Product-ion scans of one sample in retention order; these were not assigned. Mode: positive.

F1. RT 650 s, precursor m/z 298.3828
#Mass	RA [%]
180.0437	11
183.1375	23
183.9256	3
243.1568	3
261.1400	7
279.1868	100
280.1615	43

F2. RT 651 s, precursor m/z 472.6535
#Mass	RA [%]
170.1943	3
198.1364	23
199.1027	4
216.1242	100
217.1201	18
282.2448	8
300.3162	10
436.4049	5
454.3398	42
455.3586	17

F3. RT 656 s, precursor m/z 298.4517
#Mass	RA [%]
125.0767	10
126.8657	4
139.1166	7
162.9591	4
171.0212	3
180.0142	51
183.0468	6
222.2408	4
243.2045	6
251.2622	10
254.9892	5
262.2746	8
268.7104	5
279.1990	85
279.9204	100
280.1482	30
281.1231	10
282.1776	3

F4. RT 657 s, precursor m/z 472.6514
#Mass	RA [%]
198.1398	23
199.0559	3
216.1398	100
217.1059	13
236.1050	7
282.2722	5
300.2394	9
436.5018	3
454.3812	44
455.3044	11
456.3687	42

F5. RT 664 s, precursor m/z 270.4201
#Mass	RA [%]
112.0841	7
113.1158	19
132.9594	15
135.1598	16
146.9282	13
154.9907	16
158.1083	100
173.0536	8
185.1470	9
199.0835	20
211.0613	39
211.2118	26
212.0614	23
213.9280	10
214.2156	11
215.0437	11
223.0866	7
229.2409	7
233.0844	12
242.0844	14
247.9906	14
248.2830	7
250.1154	8
251.0054	76
253.2152	9
254.8654	13
258.7720	12

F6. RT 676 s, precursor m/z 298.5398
#Mass	RA [%]
179.9898	47
181.8655	40
244.0787	12
263.2095	67
265.1777	72
279.0947	100
279.9058	77
280.1095	99
282.2597	21

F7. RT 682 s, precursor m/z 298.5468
#Mass	RA [%]
180.0303	68
185.0220	31
270.2046	5
279.7590	6
280.1550	100
281.0771	13

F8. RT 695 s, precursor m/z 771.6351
#Mass	RA [%]
267.1182	8
269.0540	4
341.1634	6
354.0555	3
377.0547	3
381.1573	48
382.1901	6
395.0995	3
413.2208	4
453.2337	100
454.1648	26
525.0850	4
527.2944	6
600.1206	3
613.2205	4
614.1404	4
639.2648	5
641.2346	20
642.1952	9
657.2319	16
658.2066	11
687.3079	16
725.2225	3
751.3368	3
752.3137	3
753.3778	30
754.3218	11
755.2400	4

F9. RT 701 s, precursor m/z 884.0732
#Mass	RA [%]
340.3055	9
425.3344	7
551.2606	6
576.5842	9
657.2986	7
701.3395	14
707.5218	6
795.4108	9
796.5085	100
797.5758	26
801.6466	7
818.2921	5
829.9594	8
839.5220	7
865.2610	6
882.5214	10

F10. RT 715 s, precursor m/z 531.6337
#Mass	RA [%]
176.9907	39
260.8341	34
305.1469	24
329.9865	4
330.3032	22
345.1779	18
349.0695	100
350.1416	53
355.0217	36
444.2360	46
486.9616	28
487.2599	75
487.3776	20
488.3322	9
512.0527	15
512.4016	15
525.8930	6

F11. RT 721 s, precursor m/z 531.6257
#Mass	RA [%]
229.0527	19
260.9906	10
265.1783	15
271.0217	21
284.2725	18
288.1162	23
330.1777	12
349.0262	26
351.1780	20
355.1468	11
397.0529	14
397.2876	11
401.1469	15
431.3033	13
443.5230	13
447.8655	15
449.1784	15
450.2726	14
450.9846	16
451.3066	17
456.0849	17
464.4908	17
467.0538	18
472.8974	37
483.3344	25
487.2292	100
487.9612	18
488.3717	25
493.3342	13
497.1616	11
511.3968	19
512.0430	23
512.2883	22
513.3678	16
514.9594	14
515.3860	26

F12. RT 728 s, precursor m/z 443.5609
#Mass	RA [%]
146.9922	9
163.0467	10
185.9608	9
203.1673	6
221.0866	10
229.1829	6
232.9280	6
253.1666	8
261.1103	9
283.1393	12
300.1121	9
301.1508	10
303.1183	15
305.1311	7
305.8972	8
308.2094	8
315.2490	11
317.1971	11
337.2539	7
340.8342	6
362.9593	6
365.2925	6
382.1948	8
389.1967	13
397.3243	5
398.1401	7
399.2921	7
407.3093	16
409.2859	23
416.0621	8
421.7359	13
423.3009	18
424.2689	59
425.2563	44
426.3322	18
427.2817	100

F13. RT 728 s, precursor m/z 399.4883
#Mass	RA [%]
122.1468	4
148.9819	6
150.9911	4
254.0844	4
255.0493	3
258.0227	4
270.1468	3
310.1161	5
311.2419	100
311.3590	14
312.1572	10
313.0645	7
313.2780	4
339.2440	3
349.0886	5
354.1157	3
356.1790	4
362.4005	4
363.0787	5
379.2583	18
380.1511	7
380.4219	7
381.3007	23
382.3877	8

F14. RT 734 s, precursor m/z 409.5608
#Mass	RA [%]
123.1274	4
171.0928	3
175.1404	4
187.0967	3
199.0902	4
211.1033	66
212.1531	14
213.1102	4
223.0821	3
225.1193	5
237.1158	4
241.1790	6
251.1198	11
253.1933	4
254.1483	5
265.1691	6
266.1848	3
267.1808	7
269.1238	100
270.1569	21
279.1478	4
281.1963	4
284.0916	4
285.1241	9
391.2705	22
392.2582	8

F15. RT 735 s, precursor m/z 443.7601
#Mass	RA [%]
145.1325	7
188.0688	7
193.0871	8
205.0764	4
229.1233	5
241.0899	5
247.1136	6
257.1007	22
259.1281	7
267.1827	9
281.2227	9
283.1213	8
285.1380	18
293.1378	5
295.2447	10
297.1254	5
301.2113	5
303.1254	9
311.2603	4
313.2428	7
315.1249	6
317.2123	10
319.1196	16
321.0435	5
339.0966	10
343.1119	6
349.2383	4
365.2511	5
381.2941	18
383.2875	19
385.3341	24
391.2470	11
409.3248	37
424.3607	14
425.2639	19
427.2817	100

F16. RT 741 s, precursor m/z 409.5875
#Mass	RA [%]
123.1124	4
157.0780	6
169.0629	3
171.1198	3
173.1215	4
175.0137	4
185.1258	3
199.1089	8
209.1769	3
211.1302	62
212.1199	9
213.0961	4
215.1197	3
225.1188	6
227.1226	3
239.1374	3
241.1010	3
251.1370	7
253.0755	4
254.1605	3
263.2145	5
265.0734	5
267.1363	7
269.1360	100
270.1440	17
283.1724	3
285.0948	7
321.1575	5
339.1270	4
391.2504	20
392.2799	9

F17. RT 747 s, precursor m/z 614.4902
#Mass	RA [%]
288.0611	12
289.1199	3
290.1424	3
317.1285	3
334.1044	10
335.1457	4
412.2937	6
445.3481	28
446.3216	8
484.2399	6
485.3015	4
566.3037	6
584.3230	100
585.2728	36
586.2713	7
596.1637	5
597.2183	6
597.4229	4

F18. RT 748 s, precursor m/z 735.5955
#Mass	RA [%]
267.1863	9
405.1879	10
407.2122	8
408.2713	39
409.2928	9
423.2568	11
434.2948	13
435.2978	12
447.2456	17
448.2411	10
451.3152	22
452.3477	10
461.3299	19
476.3229	8
517.2652	14
557.3314	10
561.3088	9
573.2860	14
574.3167	13
575.2982	20
576.2417	8
589.3351	20
590.3566	27
591.3035	13
607.2408	100
608.2577	35
629.3515	13
647.2972	47
648.3082	13
689.4117	16
701.3918	21
702.4687	8
716.5015	17
717.4764	16
718.3685	12
733.2875	8

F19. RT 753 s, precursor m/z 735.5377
#Mass	RA [%]
252.1544	4
408.2851	22
409.2594	11
422.3563	4
434.3158	18
435.1900	7
447.2431	6
451.3207	29
452.3770	7
463.2218	7
476.3249	4
550.3269	7
557.2882	4
573.4478	5
575.2987	7
589.2595	5
590.3837	100
591.4330	41
592.2838	6
607.3280	29
608.2676	5
617.4358	5
647.3154	14
689.3873	9
690.4960	4
698.5450	4
699.4976	5
702.5094	5
715.3798	8
716.3150	7
716.5854	9
717.4395	12
718.5518	6
731.3278	40
732.3920	8
733.4448	19

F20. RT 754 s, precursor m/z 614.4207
#Mass	RA [%]
221.0919	7
270.9753	5
271.1872	7
272.0128	4
283.1377	6
288.0916	9
315.2238	8
317.1992	5
327.1294	25
328.2280	7
333.2181	8
334.1494	29
335.1411	9
372.1900	7
412.2488	9
415.2322	6
431.2679	5
445.2272	9
446.3469	6
484.1590	5
485.3715	5
500.3395	8
501.2957	7
509.3518	71
510.2742	12
531.3004	10
539.3752	4
555.2513	4
583.3192	6
584.3461	100
585.2608	24
586.3160	10
595.1869	7
595.4943	4
596.3732	10
597.3383	13

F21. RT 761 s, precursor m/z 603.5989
#Mass	RA [%]
282.2095	4
373.1629	4
393.1361	4
404.3655	3
452.4283	3
456.2404	5
469.3562	4
472.1787	3
489.8347	4
513.2985	4
514.2928	5
515.3358	6
539.3337	4
557.3755	31
558.3634	7
559.3716	4
560.2457	3
572.5944	3
581.2249	3
583.2322	5
583.4523	3
584.4803	8
585.1490	3
586.3329	4
597.8971	6
598.2922	8
599.2144	100
599.3496	25
599.8640	12
600.2489	27
601.1523	13
601.3132	5

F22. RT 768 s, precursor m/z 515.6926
#Mass	RA [%]
237.0842	9
240.0845	16
258.0620	36
261.0509	18
262.9909	14
292.0845	9
297.0217	13
302.1155	16
305.0612	33
311.2715	9
331.0532	43
331.8967	48
378.2094	10
396.1257	33
401.2110	16
403.2993	15
412.2095	7
425.2676	12
442.2797	19
449.8343	17
453.2093	9
457.2304	8
461.7734	14
469.3048	100
470.2848	35
475.1779	8
475.3702	12
482.2189	25
492.7408	10
496.3623	35
497.0634	14
497.3123	9
497.9161	23
498.9281	17
499.3311	16
511.2349	38

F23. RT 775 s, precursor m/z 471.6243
#Mass	RA [%]
164.1468	72
177.1781	96
201.1781	16
207.1464	47
212.9892	10
219.1776	13
226.9281	21
229.0843	40
258.9904	10
265.2404	29
273.0216	21
299.0533	31
311.1469	12
315.1471	30
319.2094	29
328.6783	57
333.7735	37
344.2076	12
361.0546	29
361.2803	26
363.1837	70
366.9593	30
372.4594	100
382.1161	55
384.3656	42
385.0527	16
391.7712	20
410.3031	27
424.4591	34
425.2626	45
427.2406	27
430.3634	15
434.2733	43
441.3656	83
452.2721	37
455.2602	89

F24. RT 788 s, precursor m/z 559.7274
#Mass	RA [%]
198.9908	23
303.0212	72
315.1156	98
327.0826	38
349.0579	82
351.1783	87
444.3016	26
471.4905	43
497.5210	23
498.2089	33
515.3972	74
516.3970	100
541.2083	23
541.8654	74
543.3030	63
544.2599	5

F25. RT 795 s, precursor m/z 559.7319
#Mass	RA [%]
161.9594	16
169.0219	12
215.0213	10
232.1778	11
277.1162	11
300.0211	16
305.9908	11
326.7725	11
349.1904	12
351.2092	10
359.1155	11
368.2092	13
409.2092	20
412.3970	16
428.9909	17
445.2688	20
458.3969	17
458.9593	33
467.2730	15
475.2407	30
480.3695	52
497.3655	13
501.1464	14
513.1679	11
514.3683	17
515.4545	31
517.0188	100
517.3541	11
518.9755	21
524.8966	11
537.3982	44
539.4976	24
540.2424	21
540.5835	15
541.2606	12
557.3347	12

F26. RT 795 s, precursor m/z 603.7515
#Mass	RA [%]
258.9905	16
285.1976	12
303.3034	32
305.1481	15
309.3359	14
320.0278	14
336.2274	15
347.1155	12
370.3483	16
376.8344	12
397.2451	15
399.3367	95
431.1746	28
445.2409	13
457.4593	23
465.1783	13
467.1778	14
471.2405	18
483.2282	12
488.3247	17
498.1783	12
504.3343	14
506.2410	12
516.0860	12
532.3030	19
559.4199	18
560.3357	25
564.5854	14
567.3721	29
568.1156	35
585.2819	43
585.6515	21
586.3386	49
587.1876	17
588.6969	17
599.2412	100

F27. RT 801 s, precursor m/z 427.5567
#Mass	RA [%]
147.1022	8
195.1490	10
253.0963	10
255.1964	24
256.1340	10
265.0940	12
267.0211	9
269.0132	13
279.1398	6
283.1534	17
284.1140	10
285.1044	36
299.1290	8
300.8422	8
301.1829	14
303.1198	7
309.2496	14
310.2535	6
337.2480	8
339.2003	9
341.2292	8
343.1815	6
355.2504	14
379.2697	31
380.2189	14
381.2985	57
382.2976	16
391.2355	11
392.3219	6
397.1485	8
407.2649	36
408.1629	7
408.4283	9
409.2856	100
410.3116	44
411.2861	9

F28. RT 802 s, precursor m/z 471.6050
#Mass	RA [%]
151.1155	29
156.1579	27
172.0514	31
188.0537	32
245.0766	50
261.0723	25
276.1418	33
281.0842	32
328.2407	33
342.2403	29
344.2098	57
349.2407	32
353.3232	57
355.1899	25
387.1168	32
397.1580	32
406.4634	31
409.2093	46
411.3185	55
425.2977	36
427.3396	91
428.1602	26
428.9930	26
430.3854	29
433.1550	46
436.5226	36
440.3738	71
441.2096	27
452.1786	32
452.3979	36
453.1574	100
453.5497	36
454.2727	35
454.4645	51
467.2359	66
468.1759	30

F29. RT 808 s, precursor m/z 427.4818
#Mass	RA [%]
172.1707	3
177.0929	4
213.1379	3
237.2985	4
249.1366	4
261.1635	4
266.1616	4
267.1025	6
269.2414	4
285.1404	36
286.0893	5
289.1342	3
301.1433	10
303.0778	12
321.1410	4
325.2069	8
339.1896	11
351.2841	4
357.3019	3
367.2594	3
369.2508	3
373.2815	5
379.3806	3
381.2670	5
391.2870	23
392.2422	10
393.2166	3
408.3816	7
409.2759	100
410.2495	32

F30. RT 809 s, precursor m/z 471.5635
#Mass	RA [%]
172.0979	30
175.9603	19
184.1294	53
194.0844	16
216.1598	21
293.2290	14
314.0346	18
316.9906	18
356.2404	24
360.3777	16
361.2914	20
374.3969	21
375.2845	100
380.3033	16
391.2601	17
395.4839	18
398.3969	19
409.3428	15
410.3164	24
411.3105	38
415.0937	18
425.2068	33
426.2065	16
426.3906	20
429.1566	19
429.9904	13
437.2838	18
440.2966	37
441.4858	17
451.8899	21
452.4214	28
453.1689	31
453.3574	37
453.7186	14
454.2419	16
455.2381	22

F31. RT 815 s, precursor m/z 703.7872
#Mass	RA [%]
335.1772	8
391.2251	9
407.2488	5
422.2548	4
445.2333	4
446.2354	4
447.2663	5
457.3481	4
463.2875	16
464.2787	6
473.3579	4
475.2183	8
477.3530	4
485.2617	4
502.3277	20
503.4080	9
515.2794	6
516.3005	4
517.2333	3
533.2791	5
555.3052	4
559.3247	8
563.2808	4
573.3496	22
574.3076	8
575.3140	9
585.3130	14
587.3724	6
591.2413	4
597.3081	15
615.3221	100
616.2947	33
617.3929	6
667.3674	5
685.4244	37
686.4208	14

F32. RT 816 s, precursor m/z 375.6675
#Mass	RA [%]
157.0492	13
183.0673	4
195.0493	10
196.0961	3
197.0706	5
207.0826	6
209.0659	14
211.1366	6
221.1488	3
223.0822	18
235.0806	9
236.1237	4
248.0691	4
249.1243	100
250.1259	37
251.1315	72
252.1390	15
263.1692	14
265.1792	4
277.1469	11
278.1562	4
291.1838	18
292.1678	3
293.1539	3
305.1811	8

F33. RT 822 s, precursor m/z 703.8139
#Mass	RA [%]
335.1648	10
391.1743	11
405.1553	7
407.2040	11
408.2130	5
423.2347	10
424.2036	5
435.1557	11
435.3931	5
447.2312	19
463.2921	34
464.2397	10
475.2269	14
487.2432	7
502.3745	7
503.2549	15
504.2163	8
519.4468	7
531.2733	5
545.3608	7
547.3381	6
557.2762	18
558.2018	8
573.3254	20
574.2322	8
575.2881	100
576.2957	47
577.2975	12
585.2673	7
597.3065	7
615.3459	68
616.2358	16
617.3293	13
618.2941	7
685.4786	34
686.3848	11

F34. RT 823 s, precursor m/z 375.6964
#Mass	RA [%]
155.0647	3
157.1257	16
159.0834	6
169.1705	6
183.0928	7
185.1270	7
195.0092	8
197.0478	7
199.1072	3
207.0894	4
209.1056	22
211.1376	11
221.1466	3
223.0860	27
224.1411	6
225.0881	8
235.0856	10
237.1530	6
249.1205	100
249.7941	4
250.1148	41
251.1275	73
252.1625	12
263.1149	10
265.0753	3
277.0953	6
277.2614	4
291.1382	15
305.2056	15

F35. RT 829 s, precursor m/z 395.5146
#Mass	RA [%]
185.1589	3
197.1501	3
199.0872	4
201.0419	3
209.1369	3
215.1619	5
223.1338	4
225.1304	4
227.1102	3
237.1931	6
241.1295	10
251.1639	27
252.1776	7
253.2094	9
265.1534	4
269.1865	35
270.1519	8
271.1660	8
283.2177	7
293.2030	44
294.1776	8
295.2365	3
297.1659	7
299.2507	4
307.2327	25
308.2170	4
309.1780	3
311.2003	100
312.2227	22
313.2343	4
325.2020	17
326.2053	4
335.2325	12
337.2892	7
377.2863	92
378.2961	26

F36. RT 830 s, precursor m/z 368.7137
#Mass	RA [%]
117.1156	8
175.2094	21
208.8967	22
224.9594	21
251.1145	4
252.2400	9
255.1867	22
265.2098	21
266.3032	9
266.9296	27
279.0841	19
281.0547	9
283.2718	22
293.2090	10
296.3546	100
297.2026	35
320.9943	12
324.3657	24
325.2397	8
349.3033	23
350.9907	11

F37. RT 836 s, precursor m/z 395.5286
#Mass	RA [%]
185.1398	4
197.1129	4
199.1831	5
201.0548	3
215.1821	5
223.1410	3
229.1903	4
237.1254	5
241.1791	9
251.1741	27
252.1846	3
253.1702	13
255.1440	4
265.2123	3
269.1774	38
270.2121	6
271.1730	9
279.2063	4
283.2098	6
293.2257	33
294.2354	9
297.1678	11
307.2173	22
308.2407	3
311.2055	100
312.1667	16
325.2037	21
335.2408	9
336.2424	4
375.2789	6
377.2821	87
378.2909	19

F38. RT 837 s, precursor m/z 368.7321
#Mass	RA [%]
111.0452	25
121.1256	20
122.0844	31
124.9309	16
131.0760	14
133.1525	18
147.1465	46
150.0937	15
152.8677	15
154.9907	15
158.9988	37
173.0750	44
175.0784	25
188.8399	40
192.9592	14
195.0311	23
201.0995	39
203.2403	13
209.1781	23
219.1175	33
227.1766	26
241.1626	37
255.0336	30
271.1994	19
272.2406	15
273.2092	14
281.1762	39
296.2644	100
302.2157	21
312.2039	14
331.2867	32
332.3967	21
339.2407	28
345.6801	33
349.2065	65
351.3968	15

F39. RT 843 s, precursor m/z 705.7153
#Mass	RA [%]
263.1017	4
279.1322	4
335.1485	6
337.2242	4
377.2095	5
391.1887	5
393.2610	4
405.2538	4
407.2610	5
409.2935	11
423.2688	12
435.2172	9
461.1769	4
463.2643	69
464.2586	24
475.2940	8
503.2622	6
504.3288	5
517.2792	4
519.3367	13
533.2733	5
557.2872	15
558.3102	4
559.3406	9
561.2919	4
575.3464	76
576.3503	28
577.3428	60
578.2881	14
599.3781	6
617.3770	100
618.2942	37
685.5075	5
687.4615	28
688.4570	8
703.4561	18

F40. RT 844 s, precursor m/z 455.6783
#Mass	RA [%]
165.0843	17
173.1735	22
199.0431	17
244.2442	25
259.0955	28
260.8392	23
275.0500	17
287.2599	31
295.1782	19
298.9911	22
301.2809	17
303.1470	18
310.3440	53
311.0844	23
314.3215	36
327.0844	17
330.0225	25
333.1161	29
354.3655	26
359.3658	28
368.1602	24
387.9308	19
391.3355	28
393.3994	18
395.1490	19
397.3007	17
401.0348	26
409.2892	62
411.2344	100
421.2570	27
423.1861	33
424.3032	20
436.3426	50
437.3262	62
438.2995	37
439.3227	80

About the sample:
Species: Fungi
MS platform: amaZon X
Preparation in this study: Crude extracts of fungal strains in pure culture analysed by UPLC-ESI-MS/MS on an amaZon X ion trap.
This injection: setting: root endosphere isolate; material: crude extract of pure fungal culture; method: UPLC-ESI-MS/MS, amaZon X
Data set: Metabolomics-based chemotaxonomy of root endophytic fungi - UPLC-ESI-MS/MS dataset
